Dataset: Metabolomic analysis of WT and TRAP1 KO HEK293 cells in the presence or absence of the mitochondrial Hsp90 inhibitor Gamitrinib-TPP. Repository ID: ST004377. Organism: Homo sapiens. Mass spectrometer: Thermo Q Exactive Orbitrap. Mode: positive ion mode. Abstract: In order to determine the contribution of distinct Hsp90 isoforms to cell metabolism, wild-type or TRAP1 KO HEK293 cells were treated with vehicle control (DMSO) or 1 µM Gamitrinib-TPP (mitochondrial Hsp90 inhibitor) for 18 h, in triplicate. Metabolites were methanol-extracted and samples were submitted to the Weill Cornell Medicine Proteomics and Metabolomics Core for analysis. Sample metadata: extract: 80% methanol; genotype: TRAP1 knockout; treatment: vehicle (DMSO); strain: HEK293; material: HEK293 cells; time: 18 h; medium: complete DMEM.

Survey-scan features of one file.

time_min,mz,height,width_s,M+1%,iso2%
14.68,142.939,4.0e5,18,-,-
14.68,183.965,3.3e5,20,-,-
14.76,147.076,4.5e5,89,-,-
14.83,502.002,1.7e6,18,11,4
14.83,484.976,7.7e5,18,11,4
14.83,506.958,5.3e5,18,12,4
15.09,483.992,7.8e5,20,11,3
15.31,116.071,3.4e5,41,6,-
15.33,133.097,1.3e6,30,6,-
15.53,161.129,2.7e5,26,9,-
15.62,142.948,6.2e5,247,-,-
15.81,523.998,5.1e5,22,-,-
16.43,169.095,4.4e5,28,-,-
16.45,147.113,1.4e7,25,7,-
16.45,130.086,3.9e6,26,6,-
16.50,191.077,4.5e5,29,7,-
16.78,158.154,1.1e6,448,-,-
16.85,130.159,5.4e5,391,-,-
16.98,175.119,3.1e7,31,7,-
16.98,130.098,3.5e5,29,-,-
17.02,197.101,5.0e5,25,6,-
17.04,83.060,8.0e5,132,-,-
17.04,176.116,4.3e5,30,-,-
17.04,123.055,3.9e5,133,-,-
17.08,164.930,2.9e5,246,-,-
17.23,136.062,2.7e5,122,-,-
17.41,322.077,1.8e6,16,13,2
17.41,344.059,1.3e6,16,12,2
18.51,123.055,3.5e5,34,-,-
18.84,227.061,2.7e5,153,-,-
18.95,128.954,4.8e5,142,-,-
20.78,124.087,6.7e5,12,7,-
20.78,104.992,4.5e5,4,-,-
20.81,136.062,3.3e5,4,5,-
21.45,128.117,3.1e5,7,-,-
21.45,126.102,3.1e5,4,-,-
21.47,123.079,1.8e7,14,-,-
21.47,98.071,1.4e7,4,-,-
21.47,99.079,5.4e6,22,-,-
21.47,85.040,2.3e6,6,-,-
21.47,115.073,6.6e5,6,-,-
21.47,164.118,4.8e5,20,9,20
21.47,220.181,3.4e5,20,14,-
21.47,178.134,2.6e5,19,-,-
21.49,298.081,4.9e5,19,-,-
21.49,299.062,4.9e5,19,-,-
21.49,299.079,3.9e5,23,15,-
21.49,225.060,3.0e5,19,-,-
21.51,85.076,1.2e6,5,-,-
21.51,87.092,9.5e5,6,-,-
21.51,103.087,5.5e5,6,-,-
21.51,122.071,3.2e5,18,-,-
21.51,89.071,2.8e5,5,-,-
21.53,223.064,3.1e6,22,-,-
21.53,297.082,2.8e6,22,-,-
21.53,224.063,3.6e5,20,10,7
21.57,114.073,1.4e7,22,4,-
21.57,101.096,6.5e6,22,6,-
21.57,100.063,5.2e6,11,-,-
21.57,81.045,3.4e6,13,-,-
21.57,87.080,3.1e6,11,5,-
21.57,82.053,2.8e6,14,-,-
21.57,129.127,2.6e6,11,9,-
21.57,85.040,2.5e6,10,3,-
21.57,98.096,2.3e6,9,5,-
21.57,114.091,2.3e6,11,-,-
21.57,90.073,1.8e6,18,4,4
21.57,140.082,1.8e6,10,-,-
21.57,115.112,1.1e6,20,9,-
21.57,112.112,1.0e6,11,9,-
21.57,73.047,9.6e5,15,-,-
21.57,124.092,9.5e5,19,14,-
21.57,166.109,9.0e5,11,-,-
21.57,94.053,7.7e5,10,5,-
21.57,115.073,6.5e5,5,-,-
21.57,126.066,6.5e5,20,-,-
21.57,85.084,5.6e5,20,-,-
21.57,74.060,5.2e5,8,-,-
21.57,84.056,4.6e5,10,-,-
21.57,111.117,4.4e5,15,11,20
21.57,107.060,4.3e5,20,-,-
21.57,73.065,3.9e5,14,-,-
21.57,83.086,3.5e5,20,-,-
21.57,162.076,3.3e5,8,-,-
21.57,130.086,3.1e5,15,-,-
21.57,103.075,2.8e5,14,-,-
21.59,130.097,8.8e5,8,-,-
21.62,124.087,1.6e8,14,8,-
21.62,149.082,3.9e6,13,8,-
21.62,125.084,2.0e6,20,-,-
21.64,84.081,8.4e6,10,-,-
21.64,179.093,2.9e6,20,-,-
21.64,83.060,2.2e6,15,5,7
21.64,135.079,2.2e6,20,-,-
21.64,161.082,1.6e6,20,-,-
21.64,167.093,9.3e5,19,10,16
21.64,194.129,6.4e5,20,-,-
21.64,115.073,6.2e5,10,-,-
21.64,202.109,6.1e5,20,12,-
21.64,100.039,5.8e5,20,-,-
21.64,112.063,5.6e5,20,-,-
21.64,153.077,5.6e5,20,8,-
21.64,102.091,5.1e5,19,-,-
21.64,96.056,3.4e5,20,-,-
21.64,137.095,3.1e5,20,-,-
21.66,85.076,3.8e6,5,-,-
21.66,103.087,3.7e6,5,-,-
21.66,101.071,2.9e6,5,-,-
21.66,114.091,2.4e6,8,-,-
21.66,128.118,2.2e6,4,9,-
21.66,371.315,2.1e6,22,-,-
21.66,126.102,2.1e6,4,6,10
21.66,137.082,1.5e6,20,6,6
21.66,112.087,1.4e6,5,7,-
21.66,130.097,1.3e6,4,5,-
21.66,163.098,1.2e6,19,-,-
21.66,89.071,1.2e6,5,-,-
21.66,111.092,1.2e6,4,-,-
21.66,145.097,1.0e6,4,5,-
21.66,74.096,1.0e6,6,-,-
21.66,117.066,8.3e5,5,-,-
21.66,74.060,7.2e5,9,-,-
21.66,156.077,6.7e5,19,-,-
21.66,128.082,6.5e5,4,-,-
21.66,113.071,6.2e5,18,-,-
21.66,87.055,6.2e5,5,-,-
21.66,75.055,6.1e5,5,-,-
21.66,127.087,5.8e5,5,-,-
21.66,119.082,5.8e5,6,-,-
21.66,196.119,5.8e5,20,10,-
21.66,142.098,5.8e5,4,-,-
21.66,88.076,5.4e5,5,-,-
21.66,104.071,5.3e5,6,-,-
21.66,86.060,5.2e5,5,-,-
21.66,133.061,5.2e5,4,-,-
21.66,114.103,5.1e5,5,-,-
21.66,118.086,5.0e5,5,-,-
21.66,151.098,5.0e5,17,-,-
21.66,115.087,5.0e5,5,-,-
21.66,144.113,4.9e5,10,-,-
21.66,97.076,4.9e5,5,-,-
21.66,118.050,4.9e5,5,-,-
21.66,136.087,4.8e5,20,8,19
21.66,129.102,4.7e5,4,-,-
21.66,153.114,4.7e5,5,-,-
21.66,114.066,4.6e5,20,-,-
21.66,388.342,4.5e5,20,28,-
21.66,125.071,4.5e5,20,-,-
21.66,131.081,4.4e5,4,-,-
21.66,110.071,4.2e5,20,-,-
21.66,99.092,4.1e5,5,-,-
21.66,116.082,4.0e5,5,-,-
21.66,167.129,4.0e5,10,-,-
21.66,113.107,3.7e5,8,-,-
21.66,130.134,3.7e5,6,-,-
21.66,138.066,3.5e5,20,-,-
21.66,138.103,3.5e5,17,-,-
21.66,143.082,3.4e5,5,-,-
21.66,158.092,3.4e5,4,-,-
21.66,129.091,3.4e5,18,-,-
21.66,144.077,3.3e5,4,-,-
21.66,76.039,3.3e5,5,-,-
21.66,165.113,3.2e5,13,-,-
21.66,124.051,3.2e5,20,-,-
21.66,139.098,3.2e5,15,-,-
21.66,100.087,3.2e5,5,-,-
21.66,146.092,3.1e5,10,-,-
21.66,147.076,3.1e5,4,-,-
21.66,154.097,3.0e5,6,-,-
21.66,171.124,3.0e5,10,-,-
21.66,322.078,3.0e5,15,-,-
21.66,143.107,2.8e5,19,-,-
21.66,155.093,2.8e5,6,-,-
21.66,140.118,2.8e5,12,-,-
21.66,100.076,2.7e5,15,-,-
21.66,169.145,2.6e5,12,-,-
21.66,154.134,2.6e5,8,-,-
21.66,156.113,2.6e5,13,-,-
21.68,158.154,1.3e6,22,11,-
21.68,129.066,2.8e5,5,-,-
21.70,124.087,1.4e8,5,9,-
21.70,149.082,3.5e6,5,-,-
21.74,98.071,1.9e7,20,4,-
21.74,123.079,1.4e7,8,6,-
21.74,100.063,5.1e6,10,4,-
21.74,81.045,3.9e6,9,-,-
21.74,83.060,2.4e6,5,-,-
21.74,129.127,2.3e6,4,-,-
21.74,99.055,2.1e6,20,-,-
21.74,71.086,2.0e6,20,9,-
21.74,140.082,1.8e6,10,6,-
21.74,178.109,1.7e6,20,-,-
21.74,124.082,1.2e6,8,-,-
21.74,72.068,1.2e6,5,-,-
21.74,111.079,1.1e6,19,-,-
21.74,139.074,1.1e6,20,6,-
21.74,130.050,1.0e6,22,-,-
21.74,176.106,8.5e5,19,-,-
21.74,97.063,8.1e5,20,-,-
21.74,127.112,5.8e5,20,-,-
21.74,116.070,5.7e5,20,-,-
21.74,124.093,5.2e5,19,-,-
21.74,372.319,4.6e5,20,-,-
21.74,111.117,4.0e5,7,-,-
21.74,162.076,3.6e5,5,-,-
21.74,128.071,3.4e5,19,-,-
21.74,113.096,3.0e5,18,-,-
21.74,161.092,2.9e5,4,-,-
21.74,80.049,2.9e5,19,-,-
21.74,153.090,2.7e5,20,-,-
25.20,114.073,3.6e7,7,-,-
25.20,297.082,1.2e7,7,-,-
25.20,223.064,1.0e7,7,-,-
25.20,124.087,7.7e6,7,-,-
25.20,71.086,3.8e6,7,-,-
